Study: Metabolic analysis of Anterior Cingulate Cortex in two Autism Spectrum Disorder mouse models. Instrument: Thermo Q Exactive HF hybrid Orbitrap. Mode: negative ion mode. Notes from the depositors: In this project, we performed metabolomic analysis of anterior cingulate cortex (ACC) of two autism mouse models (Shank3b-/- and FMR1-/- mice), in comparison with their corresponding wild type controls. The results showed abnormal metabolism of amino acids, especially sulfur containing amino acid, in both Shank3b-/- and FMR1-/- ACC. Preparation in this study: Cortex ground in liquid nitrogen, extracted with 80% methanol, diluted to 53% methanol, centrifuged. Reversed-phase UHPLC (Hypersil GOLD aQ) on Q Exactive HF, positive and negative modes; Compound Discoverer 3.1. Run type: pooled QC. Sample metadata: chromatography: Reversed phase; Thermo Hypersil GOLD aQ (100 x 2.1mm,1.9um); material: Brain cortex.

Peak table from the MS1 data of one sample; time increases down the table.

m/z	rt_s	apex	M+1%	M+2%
228.0646	72	5.1e5	-	-
222.0155	72	4.9e5	-	-
209.0308	72	4.8e5	-	-
339.0218	72	4.8e5	-	-
154.0127	72	4.2e5	-	-
236.0161	72	3.7e5	-	-
298.9325	72	3.6e5	-	-
361.9200	72	3.5e5	-	-
466.9597	72	3.4e5	-	-
133.0277	72	3.3e5	-	-
204.0051	72	1.3e6	-	-
165.0410	72	1.2e6	-	-
184.0022	72	1.2e6	-	-
390.9644	72	1.1e6	-	-
307.0742	72	1.1e6	-	-
170.9028	72	1.0e6	-	-
241.9610	72	9.0e5	-	-
611.1465	72	8.2e5	-	-
422.9125	72	8.0e5	-	-
189.9895	72	7.9e5	-	-
395.8744	72	7.8e5	-	-
224.9251	72	7.7e5	-	-
125.0072	72	7.5e5	-	-
428.9764	72	7.4e5	-	-
219.9790	72	7.3e5	-	-
504.9155	72	7.3e5	-	-
302.9833	72	7.2e5	-	-
553.9350	72	7.1e5	-	-
315.0254	72	7.1e5	-	-
317.8999	72	6.8e5	-	-
129.0392	72	6.1e5	-	-
195.0515	72	5.6e5	-	-
316.9833	72	5.5e5	-	-
160.0621	72	4.9e5	-	-
464.8975	72	4.6e5	-	-
453.8335	72	4.1e5	-	-
101.0248	72	4.1e5	-	-
301.9256	72	3.9e5	-	-
257.9350	72	3.8e5	-	-
377.8941	72	3.7e5	-	-
